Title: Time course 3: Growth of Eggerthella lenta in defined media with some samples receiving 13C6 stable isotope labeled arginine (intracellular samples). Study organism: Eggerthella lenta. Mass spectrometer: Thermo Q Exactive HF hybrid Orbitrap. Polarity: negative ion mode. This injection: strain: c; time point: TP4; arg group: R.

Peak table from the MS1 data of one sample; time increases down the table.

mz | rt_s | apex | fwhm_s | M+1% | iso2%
115.9161 | 599 | 1.4e4 | 16 | - | -
100.9520 | 599 | 1.4e4 | 16 | - | -
169.8341 | 599 | 1.4e4 | 24 | - | -
111.0201 | 603 | 1.2e5 | 16 | - | -
117.9191 | 603 | 5.2e4 | 34 | - | -
228.9048 | 603 | 2.0e4 | 12 | - | -
159.9792 | 603 | 2.4e4 | 27 | - | -
130.9837 | 603 | 1.3e4 | 27 | - | -
118.0510 | 605 | 1.1e5 | 36 | - | -
243.8995 | 605 | 8.3e4 | 26 | - | -
114.9341 | 605 | 5.9e4 | 67 | - | -
132.8679 | 605 | 5.4e4 | 10 | - | -
146.9322 | 605 | 1.3e4 | 12 | - | -
294.9537 | 605 | 1.1e4 | 24 | - | -
111.0200 | 606 | 1.3e5 | 44 | - | -
201.9062 | 606 | 3.6e4 | 23 | - | -
160.9761 | 606 | 3.1e4 | 29 | - | -
145.9418 | 606 | 1.8e4 | 30 | - | -
210.9501 | 606 | 1.5e4 | 19 | - | -
115.9249 | 607 | 2.7e4 | 14 | - | -
184.9158 | 607 | 1.6e4 | 29 | - | -
175.9688 | 607 | 1.3e4 | 25 | - | -
226.9662 | 607 | 2.5e4 | 24 | - | -
212.1339 | 610 | 1.2e4 | 17 | - | -
304.9091 | 611 | 1.0e4 | 16 | - | -
90.9877 | 612 | 4.7e4 | 27 | - | -
189.9317 | 612 | 2.8e4 | 38 | - | -
61.9796 | 612 | 2.3e4 | 13 | - | -
116.9052 | 612 | 1.8e4 | 29 | - | -
116.0122 | 612 | 1.1e4 | 28 | - | -
244.8974 | 612 | 1.0e4 | 23 | - | -
248.9607 | 615 | 1.4e4 | 25 | - | -
115.9242 | 616 | 2.7e4 | 6 | - | -
115.8988 | 616 | 2.4e4 | 13 | - | -
115.9256 | 616 | 1.3e4 | 19 | - | -
144.9566 | 616 | 1.1e4 | 9 | - | -
229.9011 | 617 | 1.4e4 | 36 | - | -
146.9997 | 618 | 1.6e4 | 16 | - | -
171.9470 | 618 | 1.4e4 | 65 | - | -
343.8938 | 619 | 1.1e4 | 9 | - | -
